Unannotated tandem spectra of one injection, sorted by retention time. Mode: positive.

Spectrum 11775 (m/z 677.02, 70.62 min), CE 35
222.09/215, 250.23/237, 268.91/386, 287.15/246, 334.56/603, 336.15/893, 466.12/306, 504.56/328, 523.44/318, 529.48/470, 537.40/225, 561.40/721, 565.01/273, 586.99/700, 639.01/502, 641.17/1000, 642.08/270, 658.84/413

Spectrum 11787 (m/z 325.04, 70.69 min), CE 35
128.91/22, 149.07/15, 160.93/13, 169.05/13, 212.06/29, 234.95/46, 247.29/38, 263.22/15, 265.22/13, 268.12/1000, 269.10/170, 271.19/23, 277.21/14, 288.47/25, 289.22/159, 294.29/31, 306.24/344, 307.24/98

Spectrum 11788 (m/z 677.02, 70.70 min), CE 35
211.13/105, 257.08/110, 267.06/95, 275.29/109, 359.20/246, 380.10/172, 389.35/120, 416.14/232, 463.00/166, 480.38/109, 488.24/126, 514.62/288, 545.09/132, 580.54/590, 632.09/110, 635.47/163, 658.65/1000, 659.41/443

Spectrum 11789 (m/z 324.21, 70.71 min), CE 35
120.96/13, 123.02/14, 193.06/21, 207.18/11, 212.07/38, 247.19/37, 263.27/27, 265.11/15, 268.17/1000, 271.19/35, 277.29/14, 288.45/28, 289.21/211, 294.24/28, 306.22/415, 307.16/11

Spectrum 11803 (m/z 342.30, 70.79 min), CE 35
247.25/10, 290.23/40, 307.33/83, 325.20/1000

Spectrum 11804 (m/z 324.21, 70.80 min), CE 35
212.09/27, 263.17/13, 268.11/1000, 271.24/14, 289.24/89, 294.42/17, 306.24/155

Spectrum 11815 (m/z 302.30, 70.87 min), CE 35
266.30/49, 284.22/1000

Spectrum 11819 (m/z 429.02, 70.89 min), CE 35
227.02/34, 256.07/35, 264.88/39, 266.86/47, 269.90/35, 286.98/34, 297.14/47, 315.35/61, 317.00/1000, 327.29/52, 338.15/42, 340.98/65, 355.28/70, 371.16/52, 383.08/103, 393.27/41, 410.34/239, 411.26/242

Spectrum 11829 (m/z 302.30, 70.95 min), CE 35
266.20/46, 284.25/1000

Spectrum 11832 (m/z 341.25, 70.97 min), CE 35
247.29/17, 249.05/13, 307.20/43, 325.18/1000

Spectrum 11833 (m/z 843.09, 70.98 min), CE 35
298.91/135, 302.38/340, 360.21/93, 449.47/112, 492.23/122, 662.50/156, 663.12/182, 682.24/132, 722.33/433, 759.27/518, 771.02/153, 783.31/459, 787.39/400, 796.33/312, 804.96/1000, 807.37/322, 825.09/561

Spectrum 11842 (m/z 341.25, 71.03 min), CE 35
106.95/12, 109.03/11, 121.03/27, 134.95/37, 146.99/25, 161.04/13, 183.08/18, 187.06/17, 197.16/12, 231.11/17, 245.21/16, 247.24/47, 282.98/16, 295.14/15, 299.23/13, 305.26/47, 323.22/1000, 341.22/11

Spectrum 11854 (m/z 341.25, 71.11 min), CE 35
247.16/12, 307.23/60, 325.21/1000

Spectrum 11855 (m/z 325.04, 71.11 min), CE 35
128.87/23, 160.96/11, 212.03/32, 234.93/48, 247.27/16, 268.13/1000, 269.14/167, 289.07/17, 306.21/37, 307.23/55

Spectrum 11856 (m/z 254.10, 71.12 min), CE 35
122.05/18, 146.01/30, 162.01/45, 164.04/20, 171.92/32, 175.97/90, 188.06/39, 190.06/15, 194.13/15, 200.12/23, 205.95/592, 207.98/62, 210.05/48, 212.97/14, 217.95/169, 224.12/17, 226.05/54, 236.06/1000

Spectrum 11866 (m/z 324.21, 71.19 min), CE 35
212.04/29, 268.11/1000, 289.33/11, 306.20/51

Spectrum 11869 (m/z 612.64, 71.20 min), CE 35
308.21/313, 354.99/229, 361.14/194, 381.05/220, 390.69/248, 406.12/170, 481.33/180, 514.35/277, 522.17/211, 525.27/184, 539.22/200, 540.52/281, 558.75/175, 559.49/200, 569.47/172, 594.53/1000, 595.43/617, 603.14/472

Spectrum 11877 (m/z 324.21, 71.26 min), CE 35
212.05/36, 268.11/1000, 306.22/34

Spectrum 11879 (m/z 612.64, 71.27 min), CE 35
189.84/251, 288.03/293, 337.67/341, 370.34/220, 419.34/261, 442.35/387, 465.34/278, 478.32/221, 517.14/469, 549.06/233, 552.44/220, 563.45/219, 565.89/1000, 568.71/634, 577.14/263, 594.21/963, 600.51/438, 604.38/497

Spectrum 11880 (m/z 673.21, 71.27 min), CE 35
331.06/273, 369.92/351, 393.72/622, 411.55/414, 441.33/546, 499.15/409, 502.39/511, 523.36/593, 537.57/425, 583.20/679, 609.02/443, 613.41/540, 615.06/407, 623.55/339, 627.14/831, 630.19/282, 644.36/353, 655.31/1000

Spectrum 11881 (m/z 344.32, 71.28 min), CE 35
248.21/19, 273.27/13, 284.26/11, 291.14/11, 295.16/20, 296.35/20, 298.21/11, 308.28/206, 326.20/1000, 327.10/34

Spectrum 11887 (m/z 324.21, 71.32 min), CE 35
212.06/30, 268.10/1000, 306.14/49

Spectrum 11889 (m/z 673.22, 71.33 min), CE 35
249.26/110, 292.90/107, 325.37/157, 380.47/120, 412.13/128, 415.56/163, 510.53/408, 541.48/126, 582.40/185, 583.55/292, 587.71/169, 611.39/141, 612.36/202, 613.64/115, 626.99/484, 636.63/119, 654.58/1000, 655.28/175

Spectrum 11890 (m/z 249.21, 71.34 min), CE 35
100.82/75, 114.84/317, 116.88/135, 131.79/31, 136.83/28, 159.00/38, 163.15/27, 172.97/1000, 174.94/120, 185.05/33, 189.16/64, 190.84/53, 193.01/59, 203.01/61, 207.03/31, 219.02/34, 221.12/62, 231.02/313

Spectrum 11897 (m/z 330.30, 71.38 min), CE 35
277.23/162, 285.20/10, 294.28/418, 299.18/13, 312.09/1000, 313.05/17

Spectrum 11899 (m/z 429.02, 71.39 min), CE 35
165.07/55, 223.26/56, 237.09/44, 238.15/45, 250.97/52, 281.04/98, 282.99/52, 315.22/65, 316.33/125, 316.98/1000, 341.17/45, 365.24/71, 369.03/76, 383.22/229, 393.36/67, 399.39/67, 410.14/303, 411.15/331

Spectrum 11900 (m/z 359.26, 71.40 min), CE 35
195.01/19, 238.30/33, 247.33/27, 251.22/69, 265.17/21, 269.26/22, 270.24/24, 271.10/26, 273.13/43, 285.03/28, 300.37/43, 313.21/47, 315.89/43, 317.90/26, 323.28/118, 339.01/20, 341.14/1000, 342.25/67

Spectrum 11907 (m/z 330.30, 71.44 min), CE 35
277.19/161, 285.14/11, 294.26/423, 298.91/19, 312.10/1000, 312.96/20

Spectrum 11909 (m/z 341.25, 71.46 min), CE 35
211.01/13, 282.30/17, 307.19/50, 325.20/1000, 326.22/11

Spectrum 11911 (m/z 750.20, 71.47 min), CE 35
250.88/167, 390.20/166, 433.37/228, 439.83/418, 484.50/213, 546.49/454, 563.06/981, 563.89/386, 587.60/292, 614.44/208, 631.37/248, 645.46/252, 691.97/228, 705.66/176, 721.25/971, 731.66/711, 732.31/1000, 750.10/209

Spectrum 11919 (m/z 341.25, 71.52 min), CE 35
108.98/17, 121.02/26, 135.03/45, 146.93/19, 149.02/35, 151.06/14, 156.97/13, 161.05/15, 163.09/17, 175.05/20, 197.13/14, 217.08/34, 245.27/20, 247.25/37, 299.49/15, 305.32/36, 323.26/1000, 341.18/17

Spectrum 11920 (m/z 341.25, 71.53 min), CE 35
247.30/14, 307.21/57, 325.20/1000

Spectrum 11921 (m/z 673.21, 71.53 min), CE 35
292.93/360, 313.23/217, 426.37/201, 427.06/248, 523.27/210, 525.31/382, 527.41/278, 538.06/221, 574.78/255, 599.22/200, 606.14/612, 619.14/339, 622.76/614, 636.82/385, 641.39/333, 654.61/693, 655.59/1000, 656.21/316

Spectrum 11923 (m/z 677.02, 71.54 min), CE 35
223.54/330, 285.12/305, 311.26/316, 330.40/367, 349.02/225, 356.43/299, 361.19/201, 406.09/249, 447.54/288, 539.78/633, 547.09/508, 548.22/273, 577.34/211, 587.04/216, 591.29/409, 635.83/426, 658.15/393, 658.85/1000

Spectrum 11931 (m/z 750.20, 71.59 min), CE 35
237.93/533, 367.65/412, 494.45/547, 503.05/744, 569.83/408, 587.33/924, 595.60/458, 635.88/473, 644.20/654, 673.23/602, 675.33/691, 691.37/517, 703.79/636, 706.22/527, 713.84/892, 718.08/412, 731.92/504, 741.95/1000

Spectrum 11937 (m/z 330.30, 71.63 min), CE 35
126.76/17, 172.97/15, 241.26/16, 253.04/25, 255.02/50, 259.27/15, 271.16/15, 273.16/15, 278.31/104, 282.18/18, 285.22/13, 288.36/14, 289.91/27, 295.36/379, 301.64/17, 303.28/30, 313.14/1000, 322.18/30

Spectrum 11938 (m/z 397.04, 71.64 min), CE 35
128.96/17, 130.96/15, 154.88/28, 174.95/14, 176.90/32, 194.89/131, 235.03/14, 266.84/14, 269.18/25, 279.07/14, 284.83/126, 295.16/18, 307.02/1000, 311.09/17, 351.18/22, 361.07/29, 378.12/100, 379.18/292

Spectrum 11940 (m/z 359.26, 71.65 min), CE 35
163.33/22, 186.78/20, 210.99/21, 232.90/21, 243.36/16, 246.92/26, 251.06/20, 259.15/17, 265.09/43, 281.98/20, 315.37/26, 316.29/16, 317.23/18, 323.36/178, 331.29/27, 340.56/167, 341.19/1000, 342.26/77

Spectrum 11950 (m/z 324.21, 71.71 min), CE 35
211.97/35, 268.20/1000, 306.15/20

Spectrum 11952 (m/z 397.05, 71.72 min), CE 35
113.04/21, 177.05/20, 193.22/13, 194.98/170, 209.06/16, 250.93/12, 267.06/17, 284.89/69, 297.19/14, 303.29/32, 307.04/1000, 309.22/23, 323.24/12, 351.12/20, 352.09/13, 355.62/20, 378.21/126, 379.25/311

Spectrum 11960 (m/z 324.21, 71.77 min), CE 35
212.09/38, 268.13/1000, 306.33/21

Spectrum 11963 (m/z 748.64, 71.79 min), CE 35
330.19/717, 363.53/1000, 393.88/316, 402.16/315, 423.09/424, 470.42/438, 503.49/449, 540.21/433, 582.09/345, 613.88/478, 649.71/463, 657.98/615, 667.60/419, 702.25/285, 713.16/471, 716.20/330, 730.01/301, 749.00/913

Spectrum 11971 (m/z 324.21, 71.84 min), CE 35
212.02/37, 268.13/1000, 306.27/21

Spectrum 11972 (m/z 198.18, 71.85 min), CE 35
68.88/574, 78.89/277, 80.91/619, 82.86/981, 92.97/456, 94.96/642, 96.84/1000, 99.92/386, 106.95/618, 110.95/371, 113.98/411, 120.99/513, 124.96/285, 127.97/232, 152.09/541, 156.10/257, 169.99/407, 180.00/645

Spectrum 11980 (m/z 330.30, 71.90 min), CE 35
186.18/27, 197.11/11, 198.07/20, 213.98/13, 234.89/13, 240.32/18, 247.16/13, 256.17/56, 277.22/29, 281.32/15, 284.17/15, 288.09/14, 288.96/21, 294.31/386, 298.70/16, 312.20/1000, 313.16/19, 320.75/31

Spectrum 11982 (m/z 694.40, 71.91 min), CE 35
353.23/643, 388.96/261, 389.94/333, 423.24/350, 441.42/290, 451.16/555, 546.95/296, 563.28/426, 595.82/427, 607.06/773, 611.31/266, 620.05/351, 640.26/337, 659.31/1000, 662.21/267, 663.34/617, 676.02/699, 676.67/447

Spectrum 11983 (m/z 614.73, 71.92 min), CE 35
241.15/107, 253.10/212, 290.22/153, 345.66/145, 360.32/110, 437.57/108, 468.00/122, 469.09/142, 486.76/142, 489.70/118, 525.03/120, 537.22/108, 541.23/233, 568.04/294, 574.61/217, 584.66/156, 596.16/554, 597.18/1000

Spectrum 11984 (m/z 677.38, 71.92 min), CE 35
237.16/273, 291.42/136, 330.32/106, 335.36/150, 353.26/119, 418.90/231, 506.21/122, 512.85/107, 545.00/320, 547.31/157, 579.36/118, 580.61/134, 586.92/119, 587.62/304, 604.04/123, 641.05/150, 652.65/306, 659.29/1000

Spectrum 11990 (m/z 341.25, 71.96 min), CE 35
247.26/13, 307.11/34, 325.24/1000

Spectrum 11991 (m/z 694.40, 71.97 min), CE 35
243.24/152, 443.42/158, 497.16/716, 514.29/126, 531.19/338, 531.89/137, 544.30/131, 563.59/146, 572.32/190, 609.53/235, 645.97/156, 647.97/322, 649.31/142, 656.60/608, 659.21/357, 663.49/1000, 667.67/307, 675.96/742

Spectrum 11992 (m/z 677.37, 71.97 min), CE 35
283.14/232, 343.42/262, 421.11/165, 443.34/429, 452.34/205, 455.41/146, 487.12/494, 503.56/259, 586.99/187, 611.17/152, 612.09/390, 617.05/342, 618.12/381, 641.25/215, 645.35/346, 658.17/171, 659.43/1000, 660.15/165

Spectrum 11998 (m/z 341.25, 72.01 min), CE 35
247.24/15, 297.28/13, 307.24/50, 325.22/1000

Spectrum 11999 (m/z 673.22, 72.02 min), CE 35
295.06/248, 310.33/177, 351.09/207, 359.18/289, 381.43/229, 401.25/174, 467.21/197, 471.13/175, 484.24/288, 508.51/490, 512.96/220, 556.00/226, 563.34/167, 582.86/556, 583.61/160, 615.02/197, 629.93/189, 655.30/1000

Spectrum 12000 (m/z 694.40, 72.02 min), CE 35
236.10/118, 390.52/111, 515.52/141, 520.54/140, 536.41/163, 563.39/166, 595.97/175, 604.72/261, 605.48/135, 648.12/336, 648.96/319, 650.06/130, 662.25/246, 663.40/1000, 672.63/812, 676.10/743, 676.93/128, 678.59/192

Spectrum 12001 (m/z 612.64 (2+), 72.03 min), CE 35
180.01/397, 221.10/188, 281.36/166, 300.06/238, 448.49/106, 450.50/233, 468.05/304, 516.17/208, 522.18/613, 545.28/165, 547.16/213, 554.72/249, 566.24/356, 577.36/392, 578.38/142, 594.34/1000, 595.34/344, 715.01/135

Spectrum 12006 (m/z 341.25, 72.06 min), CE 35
247.28/11, 307.27/47, 325.19/1000

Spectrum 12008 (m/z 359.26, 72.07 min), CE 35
134.94/32, 163.07/25, 183.18/28, 196.59/25, 245.14/42, 247.16/28, 251.15/126, 265.18/88, 271.13/25, 285.01/37, 312.90/25, 316.03/24, 317.69/50, 323.26/128, 338.15/25, 341.21/1000, 342.28/55, 350.68/50

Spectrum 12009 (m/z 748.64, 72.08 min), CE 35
253.18/117, 310.40/105, 344.20/330, 406.26/105, 417.90/216, 440.89/161, 497.26/368, 522.73/169, 548.21/117, 603.58/222, 628.44/193, 666.20/1000, 696.78/737, 712.07/495, 720.28/180, 729.26/822, 730.23/193, 731.16/323

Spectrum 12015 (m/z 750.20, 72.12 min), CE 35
360.09/240, 413.55/164, 417.20/432, 449.40/178, 468.04/235, 487.33/276, 506.58/220, 521.06/1000, 575.26/148, 576.29/137, 627.33/594, 652.65/186, 669.93/459, 689.55/134, 703.85/547, 732.01/365, 732.68/168, 735.21/143

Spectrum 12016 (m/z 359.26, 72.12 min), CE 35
149.12/20, 176.94/30, 195.10/27, 247.09/24, 251.20/59, 253.57/23, 255.14/20, 265.14/30, 271.18/24, 274.98/20, 277.61/57, 313.36/30, 315.20/23, 323.27/105, 327.84/25, 341.22/1000, 342.24/45, 349.95/35

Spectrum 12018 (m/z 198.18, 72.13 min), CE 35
66.83/168, 68.93/612, 78.92/199, 80.84/519, 82.86/941, 85.87/372, 92.91/477, 94.89/461, 97.01/1000, 99.95/372, 106.94/672, 110.94/365, 114.05/336, 121.02/473, 128.02/316, 152.04/592, 169.97/534, 179.99/883

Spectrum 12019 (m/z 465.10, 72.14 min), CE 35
277.10/15, 303.11/1000, 337.10/13, 429.13/11, 446.29/12, 447.21/30

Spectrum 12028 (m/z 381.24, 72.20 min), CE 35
209.21/44, 219.44/28, 250.94/33, 280.99/24, 285.00/31, 290.08/26, 290.97/27, 293.18/55, 306.90/25, 308.45/50, 309.24/30, 321.12/97, 323.21/78, 335.15/31, 352.96/36, 355.05/30, 363.24/1000, 372.24/42

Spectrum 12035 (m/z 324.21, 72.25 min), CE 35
212.11/34, 268.12/1000, 306.29/19

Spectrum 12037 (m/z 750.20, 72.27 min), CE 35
362.16/1000, 386.25/328, 396.96/273, 415.21/529, 471.16/302, 513.03/311, 533.30/415, 576.57/320, 611.38/357, 675.08/360, 685.07/900, 701.74/681, 721.44/632, 727.26/717, 729.82/306, 733.08/372, 735.05/529, 740.39/504

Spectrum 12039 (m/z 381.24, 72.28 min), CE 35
194.97/17, 225.13/30, 250.69/25, 266.33/19, 277.28/33, 283.08/19, 293.30/51, 308.30/31, 309.29/37, 321.26/62, 323.11/42, 335.14/80, 339.30/21, 350.74/26, 354.06/16, 363.31/1000, 364.47/33, 366.18/17

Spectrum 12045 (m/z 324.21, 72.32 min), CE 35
212.03/33, 268.14/1000, 306.25/23

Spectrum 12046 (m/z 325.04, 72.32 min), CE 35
128.91/38, 130.94/11, 160.92/24, 168.99/17, 212.10/35, 235.05/65, 247.29/11, 268.14/1000, 269.15/141, 289.25/11, 306.22/16, 307.23/59

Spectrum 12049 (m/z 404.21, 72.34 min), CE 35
152.83/15, 179.11/19, 314.03/22, 337.22/75, 340.03/12, 341.23/114, 343.96/15, 355.12/268, 358.16/31, 359.11/44, 368.20/16, 369.27/10, 373.00/13, 386.93/1000, 395.02/14

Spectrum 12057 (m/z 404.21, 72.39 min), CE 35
137.04/11, 281.23/16, 337.17/36, 341.08/66, 355.13/111, 368.58/21, 369.23/39, 385.26/16, 386.47/202, 387.15/1000

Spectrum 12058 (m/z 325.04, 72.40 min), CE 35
112.98/23, 128.87/61, 130.95/22, 136.94/18, 145.00/21, 160.93/44, 169.05/22, 201.01/11, 203.01/20, 212.17/25, 234.94/158, 268.12/1000, 269.21/182, 289.04/10, 306.26/21, 307.20/34

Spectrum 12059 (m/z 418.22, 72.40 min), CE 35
127.00/11, 263.01/19, 265.08/15, 266.47/11, 267.09/26, 281.09/66, 355.20/19, 369.17/71, 387.16/1000, 400.38/12

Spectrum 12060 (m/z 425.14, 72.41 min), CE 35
195.13/209, 232.09/111, 289.41/289, 304.50/200, 327.03/155, 335.26/185, 337.10/219, 350.40/146, 366.44/135, 367.31/169, 378.59/133, 379.75/125, 389.23/264, 395.43/130, 406.14/473, 407.24/1000, 410.60/117, 414.53/222

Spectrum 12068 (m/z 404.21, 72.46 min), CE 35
281.09/18, 341.11/13, 355.19/27, 369.14/13, 386.99/1000

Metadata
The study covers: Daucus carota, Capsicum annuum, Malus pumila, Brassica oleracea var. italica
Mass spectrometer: LTQ-FT (Thermo Fisher Scientific)
Sample: tissue: peeled bulb; isolate: KDRI2022_SE62_KP012; organism: Allium cepa
Title: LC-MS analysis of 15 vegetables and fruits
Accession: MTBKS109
